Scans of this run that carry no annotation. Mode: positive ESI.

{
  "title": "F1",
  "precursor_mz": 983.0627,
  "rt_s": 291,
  "x": [922.010, 923.031, 844.226, 499.088, 440.844, 604.855, 837.939, 679.901, 767.276, 979.453, 735.521, 784.988, 443.334, 852.922, 808.302, 690.858, 686.966, 268.898, 519.178, 740.789, 664.831, 776.784, 844.736, 790.004, 980.996, 511.814, 886.888, 943.046],
  "intensity": [100, 32, 13, 12, 12, 12, 12, 12, 12, 12, 11, 11, 10, 10, 10, 10, 10, 10, 10, 9, 9, 9, 9, 9, 9, 8, 8, 8]
}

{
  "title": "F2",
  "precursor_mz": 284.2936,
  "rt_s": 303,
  "x": [268.099, 212.105, 248.964, 269.092, 245.068, 225.154, 212.160, 195.188, 284.294, 271.156],
  "intensity": [100, 15, 14, 13, 13, 10, 9, 7, 6, 5]
}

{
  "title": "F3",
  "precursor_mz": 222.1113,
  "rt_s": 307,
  "x": [209.011, 204.080, 173.049, 207.034, 163.052, 198.973, 203.189, 205.098, 163.936, 188.830, 207.067, 204.184, 199.063, 167.868, 212.889, 202.146],
  "intensity": [100, 62, 53, 48, 47, 46, 46, 41, 34, 33, 32, 31, 31, 29, 29, 23]
}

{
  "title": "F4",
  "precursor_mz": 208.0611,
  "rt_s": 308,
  "x": [184.109, 184.185, 185.109, 193.093, 182.091],
  "intensity": [100, 60, 53, 38, 20]
}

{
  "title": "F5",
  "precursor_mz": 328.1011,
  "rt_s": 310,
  "x": [328.103, 268.098, 319.095, 286.106, 269.099, 320.110, 319.157, 197.062, 319.737, 319.251, 256.940, 233.154, 320.256, 250.068, 212.107, 310.072, 196.113],
  "intensity": [100, 72, 68, 23, 11, 6, 5, 5, 5, 5, 4, 4, 3, 3, 3, 3, 3]
}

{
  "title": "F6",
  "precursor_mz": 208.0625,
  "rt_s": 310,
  "x": [184.113, 188.051, 178.541, 196.117],
  "intensity": [100, 40, 39, 15]
}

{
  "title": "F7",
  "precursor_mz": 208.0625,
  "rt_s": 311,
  "x": [184.111, 179.044, 185.115, 168.075, 197.031],
  "intensity": [100, 16, 10, 7, 6]
}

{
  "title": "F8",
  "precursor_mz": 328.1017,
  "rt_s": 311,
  "x": [328.101, 268.100, 319.100, 217.062, 286.103, 226.979, 229.080, 212.928, 321.065, 281.189, 212.112, 319.321, 326.169, 318.099, 326.350, 291.002, 209.156, 290.974, 295.166, 318.847, 255.037, 259.097, 287.105, 319.663],
  "intensity": [100, 60, 46, 14, 14, 14, 13, 13, 13, 11, 11, 10, 10, 10, 9, 8, 8, 7, 7, 7, 6, 6, 4, 3]
}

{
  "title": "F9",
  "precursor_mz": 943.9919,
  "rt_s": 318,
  "x": [943.994, 289.195, 827.142, 810.765, 377.937, 483.788, 638.662, 829.196, 449.198, 472.393, 859.749, 838.985, 545.276, 435.143, 719.981, 693.048, 682.847, 707.578, 720.746, 659.081, 748.755, 418.898, 905.408, 615.475, 684.870, 344.870, 450.972, 759.963],
  "intensity": [100, 16, 14, 13, 12, 12, 11, 11, 11, 11, 11, 11, 10, 10, 10, 10, 10, 9, 9, 9, 9, 8, 8, 8, 8, 8, 8, 8]
}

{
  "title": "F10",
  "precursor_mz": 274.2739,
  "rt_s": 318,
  "x": [274.271, 256.265, 258.266, 230.240, 212.237, 215.057, 272.290, 257.271, 256.871],
  "intensity": [100, 33, 11, 11, 7, 7, 6, 5, 2]
}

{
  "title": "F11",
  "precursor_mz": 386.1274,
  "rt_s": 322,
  "x": [229.109, 230.113, 386.132, 231.125, 320.153, 293.073, 311.090, 245.104, 321.151, 232.125, 184.950, 268.135, 225.087, 214.084, 188.892, 351.304],
  "intensity": [100, 54, 52, 17, 16, 11, 8, 7, 7, 6, 5, 5, 5, 4, 4, 4]
}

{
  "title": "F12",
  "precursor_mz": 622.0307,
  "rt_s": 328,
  "x": [622.032, 540.006, 378.361, 282.018, 291.084, 556.015, 618.998, 208.879, 501.111, 525.044, 384.094, 456.030, 472.820, 478.000, 478.994, 275.083, 420.892, 387.946, 446.946, 585.265, 261.980, 469.808, 518.959, 308.974, 412.768, 492.832, 276.076, 407.989],
  "intensity": [100, 14, 13, 11, 10, 9, 9, 9, 9, 8, 8, 8, 8, 8, 8, 7, 7, 7, 7, 7, 6, 6, 6, 6, 6, 5, 5, 5]
}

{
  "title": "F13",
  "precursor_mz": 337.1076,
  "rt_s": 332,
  "x": [256.266, 308.086, 191.182, 261.958, 196.976, 253.949],
  "intensity": [100, 70, 60, 59, 20, 18]
}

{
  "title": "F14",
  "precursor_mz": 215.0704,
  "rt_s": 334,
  "x": [184.113, 212.108, 213.107, 182.103, 185.112, 183.101, 168.128, 181.041, 202.940, 196.134, 167.071, 203.101, 202.884],
  "intensity": [100, 93, 30, 24, 19, 12, 10, 10, 9, 9, 8, 6, 5]
}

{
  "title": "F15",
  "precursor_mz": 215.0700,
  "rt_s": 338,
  "x": [212.107, 184.111, 213.112, 186.058, 197.107, 204.060, 196.109, 185.115, 186.115],
  "intensity": [100, 56, 22, 8, 6, 6, 5, 4, 4]
}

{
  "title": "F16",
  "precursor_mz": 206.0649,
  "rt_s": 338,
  "x": [184.112, 185.116, 188.664],
  "intensity": [100, 41, 26]
}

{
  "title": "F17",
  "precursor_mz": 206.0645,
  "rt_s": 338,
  "x": [185.108, 184.110, 188.066, 184.513],
  "intensity": [100, 84, 43, 31]
}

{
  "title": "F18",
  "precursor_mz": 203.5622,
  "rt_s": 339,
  "x": [185.117, 184.114, 183.103, 168.077],
  "intensity": [100, 81, 33, 21]
}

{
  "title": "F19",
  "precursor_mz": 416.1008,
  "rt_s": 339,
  "x": [416.101, 398.088, 334.095, 388.069, 276.091, 298.073, 346.099, 370.062, 316.089, 240.066, 399.094, 258.080, 268.096, 328.085, 294.099, 317.089, 347.093, 378.089, 360.073, 344.078, 371.057, 342.067, 364.109, 299.088, 280.070, 314.092, 324.048, 240.148],
  "intensity": [100, 96, 59, 36, 33, 27, 25, 24, 23, 20, 18, 17, 16, 16, 14, 14, 11, 11, 10, 10, 9, 9, 7, 6, 6, 6, 6, 6]
}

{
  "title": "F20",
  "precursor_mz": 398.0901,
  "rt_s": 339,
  "x": [336.125, 334.093, 398.088, 268.094, 337.119, 370.060, 316.081, 298.076, 342.070, 328.078, 316.874, 294.101, 373.143, 378.092, 276.077, 265.107, 280.060, 389.098, 352.114, 341.240, 351.183, 385.873, 269.102, 379.034, 389.070, 281.069, 339.212, 259.101],
  "intensity": [100, 88, 55, 42, 37, 32, 28, 25, 24, 22, 19, 19, 19, 19, 18, 17, 17, 17, 17, 17, 16, 16, 16, 16, 15, 15, 14, 14]
}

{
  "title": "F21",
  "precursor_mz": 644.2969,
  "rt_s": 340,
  "x": [268.095, 286.108, 336.120, 269.104, 314.138, 342.106, 333.119, 287.108, 490.175, 426.979],
  "intensity": [100, 17, 15, 10, 9, 7, 6, 6, 6, 4]
}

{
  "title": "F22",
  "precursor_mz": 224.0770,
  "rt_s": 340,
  "x": [184.110, 212.102, 187.108, 207.953],
  "intensity": [100, 63, 44, 13]
}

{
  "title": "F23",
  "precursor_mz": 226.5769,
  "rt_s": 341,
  "x": [184.112, 194.079, 190.050, 212.111, 197.952],
  "intensity": [100, 59, 54, 48, 42]
}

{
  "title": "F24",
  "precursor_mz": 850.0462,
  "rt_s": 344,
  "x": [808.000, 602.881, 336.123, 562.646, 847.002, 550.129, 590.659, 308.887, 810.004, 375.201, 403.930, 616.773, 627.881, 732.086, 808.954, 564.636, 637.878, 526.725, 608.390, 759.462, 546.865, 624.915, 575.505, 609.199, 642.957, 790.914, 809.008, 606.155],
  "intensity": [100, 24, 22, 20, 17, 15, 15, 13, 13, 13, 13, 13, 13, 13, 13, 13, 13, 12, 12, 11, 11, 11, 11, 11, 11, 11, 11, 11]
}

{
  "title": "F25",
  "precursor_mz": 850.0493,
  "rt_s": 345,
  "x": [807.998, 809.010, 674.815, 548.650, 551.934, 576.523, 622.615, 455.191, 686.907, 807.561, 808.066, 575.500, 701.028, 788.157, 439.194, 578.757, 589.512, 730.571, 519.945, 653.262, 688.075, 718.831, 560.246, 550.945, 593.204, 704.033, 439.751, 754.902],
  "intensity": [100, 16, 15, 14, 13, 13, 12, 11, 11, 11, 11, 11, 11, 10, 10, 10, 9, 9, 9, 9, 9, 9, 9, 8, 8, 8, 8, 8]
}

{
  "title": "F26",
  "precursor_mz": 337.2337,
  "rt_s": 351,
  "x": [337.229, 256.263, 182.890, 224.125, 239.828, 212.237, 328.816, 315.107, 309.089],
  "intensity": [100, 18, 14, 12, 9, 8, 7, 7, 6]
}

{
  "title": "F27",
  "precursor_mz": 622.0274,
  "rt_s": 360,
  "x": [622.029, 384.123, 540.012, 442.079, 371.971, 244.165, 501.843, 376.218, 408.906, 446.883, 442.931, 532.072, 437.028, 452.663, 394.982, 426.358, 378.071, 452.960, 451.182, 477.164, 502.092, 472.228, 477.984, 330.815, 457.198, 407.908, 507.145, 478.988],
  "intensity": [100, 15, 14, 14, 13, 12, 12, 12, 12, 12, 11, 11, 11, 11, 10, 10, 10, 10, 10, 9, 9, 9, 8, 8, 8, 8, 8, 7]
}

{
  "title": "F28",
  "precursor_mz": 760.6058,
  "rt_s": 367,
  "x": [575.500, 577.519, 760.611, 578.523, 498.380, 576.508, 267.007, 716.998, 401.886, 597.005, 626.987, 499.428, 186.076, 310.760, 591.719, 245.231, 578.174, 682.980, 499.360, 500.370, 615.867, 350.281, 388.962, 646.141, 587.112, 561.015, 545.065, 518.805],
  "intensity": [100, 98, 63, 45, 28, 19, 17, 15, 13, 13, 13, 13, 12, 12, 12, 11, 10, 10, 10, 9, 9, 9, 9, 9, 9, 8, 8, 7]
}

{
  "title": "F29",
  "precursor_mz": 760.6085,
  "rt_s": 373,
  "x": [760.609, 577.516, 575.501, 498.380, 578.527, 236.151, 576.505, 499.381, 480.375, 724.891, 336.125, 579.026, 343.055, 366.894, 413.125, 535.755, 701.024, 687.666, 241.158, 184.067, 239.223, 608.698, 686.039, 605.018, 319.350, 677.063, 697.015, 438.823],
  "intensity": [100, 86, 73, 48, 34, 31, 30, 28, 20, 15, 14, 13, 12, 12, 12, 11, 11, 10, 10, 9, 9, 9, 9, 9, 9, 9, 8, 8]
}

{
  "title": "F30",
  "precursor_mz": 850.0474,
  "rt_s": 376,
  "x": [808.012, 575.501, 810.006, 424.309, 730.987, 299.217, 394.727, 299.253, 571.037, 212.887, 715.049, 687.781, 275.103, 758.628, 628.920, 675.983, 698.038, 777.268, 576.930, 328.760, 433.137, 335.260, 536.096, 542.651, 801.003, 712.460, 807.804, 685.282],
  "intensity": [100, 22, 13, 13, 12, 11, 10, 10, 10, 9, 9, 9, 9, 8, 8, 8, 8, 8, 7, 7, 7, 7, 7, 7, 7, 7, 7, 6]
}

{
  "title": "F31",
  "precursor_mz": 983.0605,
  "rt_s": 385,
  "x": [922.017, 923.009, 616.338, 379.723, 583.771, 601.075, 939.086, 597.469, 367.792, 619.715, 807.900, 737.348, 807.560, 547.062, 855.110, 513.041, 597.202, 615.071, 807.995, 960.639, 603.491, 927.993, 875.033, 575.501, 980.568, 333.195, 370.130, 599.731],
  "intensity": [100, 54, 29, 26, 22, 22, 19, 18, 16, 16, 16, 15, 15, 14, 14, 14, 14, 13, 13, 13, 12, 12, 11, 11, 10, 10, 10, 10]
}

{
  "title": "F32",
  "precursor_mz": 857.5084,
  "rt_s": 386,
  "x": [283.020, 578.517, 575.507, 857.511, 597.477, 601.033, 707.685, 576.236, 639.063, 414.995, 285.030, 797.055, 582.715, 703.730, 656.730, 837.917, 641.297, 460.896, 240.237, 596.089, 611.659, 365.227, 488.671, 615.490, 339.297, 610.971, 783.312, 542.992],
  "intensity": [100, 27, 25, 22, 20, 19, 17, 17, 16, 15, 15, 14, 14, 14, 14, 14, 13, 13, 12, 12, 12, 11, 11, 11, 11, 11, 11, 10]
}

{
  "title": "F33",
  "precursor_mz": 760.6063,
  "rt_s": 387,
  "x": [760.607, 577.513, 498.382, 575.500, 480.369, 578.513, 184.073, 576.512, 499.381, 722.996, 592.848, 672.519, 264.241, 614.957, 499.169, 671.564, 627.878, 404.749, 697.146, 565.715, 614.999, 530.110, 579.520, 677.967, 557.845, 501.400, 590.930, 703.017],
  "intensity": [100, 37, 37, 26, 17, 11, 10, 9, 7, 5, 4, 4, 4, 4, 4, 3, 3, 3, 3, 3, 3, 3, 3, 3, 3, 3, 3, 3]
}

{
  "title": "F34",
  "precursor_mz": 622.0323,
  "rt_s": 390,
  "x": [622.028, 540.009, 499.076, 558.005, 337.101, 370.864, 308.943, 336.114, 611.867, 584.376, 477.999, 427.979, 401.857, 433.139, 357.901, 360.863, 506.202, 358.794, 554.255, 567.201, 561.034, 495.180, 409.266, 197.125, 599.366, 432.897, 250.857, 375.065],
  "intensity": [100, 15, 13, 13, 12, 12, 12, 12, 11, 11, 10, 10, 10, 10, 9, 9, 9, 9, 8, 8, 7, 7, 7, 7, 6, 5, 5, 5]
}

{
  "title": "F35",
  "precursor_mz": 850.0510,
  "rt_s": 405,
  "x": [807.997, 575.516, 577.520, 576.508, 544.691, 355.238, 655.370, 786.314, 571.994, 583.980, 370.273, 462.995, 558.854, 459.115, 486.091, 380.148, 848.411, 601.017, 656.998, 440.243, 808.392, 454.954, 607.008, 796.228, 525.246, 650.864, 676.062, 722.412],
  "intensity": [100, 22, 20, 18, 16, 15, 13, 12, 12, 12, 11, 11, 11, 11, 11, 10, 10, 9, 9, 9, 9, 9, 9, 9, 9, 9, 9, 8]
}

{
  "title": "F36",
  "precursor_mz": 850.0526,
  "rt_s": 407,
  "x": [808.008, 575.534, 355.202, 440.250, 674.289, 481.770, 328.204, 722.516, 666.764, 809.164, 809.009, 595.414, 510.784, 640.815, 667.426, 288.963, 228.131, 296.216, 674.040, 702.793, 724.411, 549.398, 733.413, 627.131, 242.098, 372.831, 847.597, 503.168],
  "intensity": [100, 28, 27, 22, 20, 20, 19, 15, 14, 14, 14, 13, 13, 13, 13, 13, 12, 12, 12, 12, 12, 11, 11, 11, 11, 11, 11, 10]
}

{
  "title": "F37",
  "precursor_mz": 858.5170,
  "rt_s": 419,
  "x": [283.019, 256.130, 575.505, 766.413, 597.487, 418.339, 577.552, 504.340, 576.495, 638.437, 414.719, 581.367, 211.169, 511.807, 739.407, 355.201, 516.308, 690.336, 219.141, 668.393, 435.034, 356.191, 195.110, 576.259, 653.343, 679.065, 579.506, 582.328],
  "intensity": [100, 34, 18, 18, 16, 16, 16, 15, 15, 14, 13, 13, 13, 13, 13, 13, 13, 13, 12, 12, 12, 12, 12, 12, 12, 12, 11, 11]
}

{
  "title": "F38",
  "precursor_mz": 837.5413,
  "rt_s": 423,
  "x": [577.518, 575.509, 576.506, 578.527, 561.487, 711.805, 795.503, 265.252, 552.787, 417.033, 778.988, 811.520, 659.965, 184.070, 201.172, 337.219, 448.206, 638.860, 240.236, 748.497, 386.201, 402.039, 539.273, 478.811, 701.005, 683.828, 810.000, 247.250],
  "intensity": [100, 96, 30, 26, 20, 19, 18, 18, 17, 17, 17, 17, 16, 16, 16, 15, 15, 15, 14, 14, 14, 13, 13, 13, 12, 12, 12, 11]
}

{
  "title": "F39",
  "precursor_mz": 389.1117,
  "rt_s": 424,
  "x": [225.041, 223.065, 281.052, 226.050, 227.019, 299.060, 249.990, 251.026, 299.117, 386.317, 300.056, 234.970, 315.146, 282.054, 355.991, 205.072, 284.034, 346.852, 207.028, 224.078, 285.068, 262.075, 266.993, 266.846, 247.950, 355.160, 370.086, 387.088],
  "intensity": [100, 81, 32, 26, 25, 19, 18, 17, 17, 14, 13, 13, 13, 12, 12, 11, 11, 11, 11, 10, 10, 10, 9, 9, 9, 8, 8, 8]
}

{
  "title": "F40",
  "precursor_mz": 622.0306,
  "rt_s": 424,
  "x": [622.025, 557.999, 359.007, 330.895, 221.089, 211.144, 393.964, 216.172, 456.008, 339.227, 217.084, 306.128, 545.808, 324.742, 290.918, 477.972, 212.148, 337.207, 620.400, 324.220, 401.207, 453.295, 504.866, 325.239, 395.973, 540.013, 423.043, 475.992],
  "intensity": [100, 26, 22, 21, 21, 20, 18, 17, 17, 17, 16, 15, 15, 13, 13, 13, 12, 12, 12, 11, 11, 11, 11, 10, 10, 10, 10, 10]
}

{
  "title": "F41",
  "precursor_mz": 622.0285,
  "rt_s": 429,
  "x": [622.029, 369.033, 364.655, 301.934, 369.289, 445.280, 425.986, 572.263, 368.298, 226.896, 341.175, 477.967, 541.008, 563.216, 284.033, 604.508, 274.961, 545.126, 305.996, 324.972, 380.241, 540.009, 490.805, 413.981, 460.253, 373.815, 431.726, 546.558],
  "intensity": [100, 16, 16, 16, 15, 15, 14, 14, 14, 12, 12, 11, 11, 11, 10, 10, 10, 10, 9, 9, 9, 9, 9, 8, 8, 8, 7, 6]
}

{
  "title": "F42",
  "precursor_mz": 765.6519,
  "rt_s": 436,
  "x": [577.515, 762.613, 761.610, 578.518, 763.630, 498.371, 500.394, 765.647, 579.518, 237.152, 499.378, 502.416, 659.179, 735.399, 577.596, 478.938, 184.080, 340.295, 510.463, 337.105, 723.372, 261.206, 507.385, 510.834, 503.416, 504.333, 394.244, 711.126],
  "intensity": [100, 87, 75, 68, 51, 36, 32, 25, 23, 22, 22, 15, 15, 14, 13, 12, 11, 11, 11, 11, 11, 11, 10, 10, 10, 9, 9, 9]
}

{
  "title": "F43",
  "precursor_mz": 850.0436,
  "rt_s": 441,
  "x": [808.000, 575.505, 663.724, 275.124, 809.012, 474.769, 576.498, 675.971, 818.471, 566.317, 546.870, 246.100, 300.077, 790.972, 809.998, 437.988, 701.404, 689.226, 530.191, 507.988, 596.381, 502.328, 848.448, 590.515, 825.468, 441.306, 847.608, 777.468],
  "intensity": [100, 22, 20, 17, 16, 14, 14, 14, 14, 13, 13, 12, 11, 11, 11, 11, 11, 10, 10, 10, 10, 10, 9, 9, 9, 9, 9, 8]
}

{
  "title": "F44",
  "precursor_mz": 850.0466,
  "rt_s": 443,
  "x": [807.994, 809.008, 575.505, 275.132, 581.062, 675.981, 566.305, 777.447, 394.817, 695.949, 570.259, 526.139, 715.130, 792.497, 812.488, 570.645, 568.213, 563.012, 223.079, 385.939, 448.893, 184.070, 576.243, 474.127, 265.260, 543.955, 531.092, 281.048],
  "intensity": [100, 26, 18, 16, 15, 15, 14, 14, 14, 14, 13, 13, 12, 12, 12, 11, 11, 11, 11, 11, 10, 10, 10, 10, 9, 9, 9, 8]
}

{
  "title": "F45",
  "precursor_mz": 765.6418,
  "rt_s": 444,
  "x": [762.617, 761.617, 577.519, 763.617, 578.518, 499.379, 765.647, 498.383, 500.386, 236.148, 313.272, 502.401, 579.517, 339.291, 482.361, 265.250, 579.562, 350.270, 338.271, 395.250, 450.159, 307.280, 603.528, 458.307, 481.365, 501.390, 264.237, 222.235],
  "intensity": [100, 83, 82, 57, 49, 41, 37, 26, 23, 19, 16, 15, 13, 13, 11, 10, 9, 8, 8, 7, 7, 7, 7, 7, 7, 7, 7, 7]
}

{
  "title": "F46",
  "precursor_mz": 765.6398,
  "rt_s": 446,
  "x": [761.608, 762.616, 577.510, 499.385, 498.370, 578.512, 500.390, 502.405, 765.641, 763.616, 326.268, 256.958, 482.385, 485.409, 579.525, 236.158, 437.376, 481.382, 591.000, 664.865, 576.517, 352.301, 367.223, 483.384, 218.136, 503.437, 361.035, 339.286],
  "intensity": [100, 91, 71, 47, 44, 42, 35, 33, 32, 30, 13, 12, 11, 10, 10, 9, 9, 9, 9, 9, 9, 8, 8, 8, 8, 8, 8, 8]
}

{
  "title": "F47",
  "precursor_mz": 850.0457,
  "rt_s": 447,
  "x": [807.992, 577.515, 575.498, 275.129, 575.557, 576.511, 324.226, 808.984, 438.217, 558.191, 254.056, 345.173, 299.258, 223.175, 792.468, 392.924, 580.986, 492.889, 370.721, 502.322, 400.250, 580.295, 789.541, 594.550, 785.462, 611.785, 612.104, 748.832],
  "intensity": [100, 29, 26, 23, 18, 17, 16, 16, 15, 14, 12, 12, 12, 10, 10, 10, 10, 9, 9, 9, 8, 8, 8, 8, 8, 8, 8, 8]
}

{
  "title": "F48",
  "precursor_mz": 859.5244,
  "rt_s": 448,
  "x": [283.018, 504.342, 576.254, 859.518, 284.025, 603.545, 203.057, 415.236, 857.507, 579.799, 381.925, 590.713, 296.982, 601.520, 615.175, 578.281, 729.144, 578.243, 576.486, 564.182, 502.337, 653.366, 823.414, 841.471, 837.501, 191.178, 283.901, 697.323],
  "intensity": [100, 38, 37, 31, 30, 21, 20, 19, 18, 17, 16, 16, 16, 16, 15, 14, 14, 14, 13, 13, 13, 11, 11, 11, 11, 10, 10, 10]
}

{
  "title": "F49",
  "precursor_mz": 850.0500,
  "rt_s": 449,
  "x": [807.997, 575.498, 502.324, 576.502, 828.453, 763.733, 508.174, 300.284, 734.912, 601.198, 626.337, 648.006, 804.982, 659.336, 557.382, 587.490, 717.443, 299.264, 757.079, 658.757, 767.251, 772.585, 576.552, 246.083, 295.200, 823.221, 809.011, 588.606],
  "intensity": [100, 17, 15, 14, 13, 12, 12, 11, 10, 10, 10, 10, 9, 9, 8, 8, 8, 8, 8, 8, 8, 8, 8, 8, 8, 8, 8, 7]
}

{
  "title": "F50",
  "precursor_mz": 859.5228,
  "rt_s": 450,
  "x": [283.017, 577.510, 623.513, 284.013, 330.982, 504.355, 268.203, 575.503, 806.636, 814.596, 601.512, 856.519, 646.522, 758.574, 600.516, 407.185, 856.058, 859.529, 549.535, 218.864, 687.928, 857.608, 503.332, 256.125, 641.026, 731.458, 781.096, 578.258],
  "intensity": [100, 15, 12, 12, 11, 11, 10, 10, 10, 10, 9, 9, 9, 9, 8, 8, 8, 8, 8, 7, 7, 7, 7, 7, 7, 7, 7, 7]
}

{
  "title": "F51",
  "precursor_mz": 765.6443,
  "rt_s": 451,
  "x": [762.617, 577.515, 578.524, 761.618, 499.385, 763.617, 498.376, 765.653, 503.411, 502.410, 500.389, 282.277, 313.255, 481.366, 351.269, 761.699, 337.279, 480.364, 267.261, 763.513, 466.784, 575.519, 377.300, 716.459, 513.142, 764.086, 457.078, 393.236],
  "intensity": [100, 78, 73, 72, 61, 59, 48, 37, 36, 33, 30, 14, 12, 12, 12, 12, 11, 11, 11, 11, 10, 10, 10, 10, 9, 9, 9, 9]
}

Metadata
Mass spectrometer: maXis
Study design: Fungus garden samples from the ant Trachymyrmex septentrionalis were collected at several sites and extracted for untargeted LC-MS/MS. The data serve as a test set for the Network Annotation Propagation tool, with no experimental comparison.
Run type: standard
Method: C18 reversed phase, ESI, maXis Q-TOF
Dataset: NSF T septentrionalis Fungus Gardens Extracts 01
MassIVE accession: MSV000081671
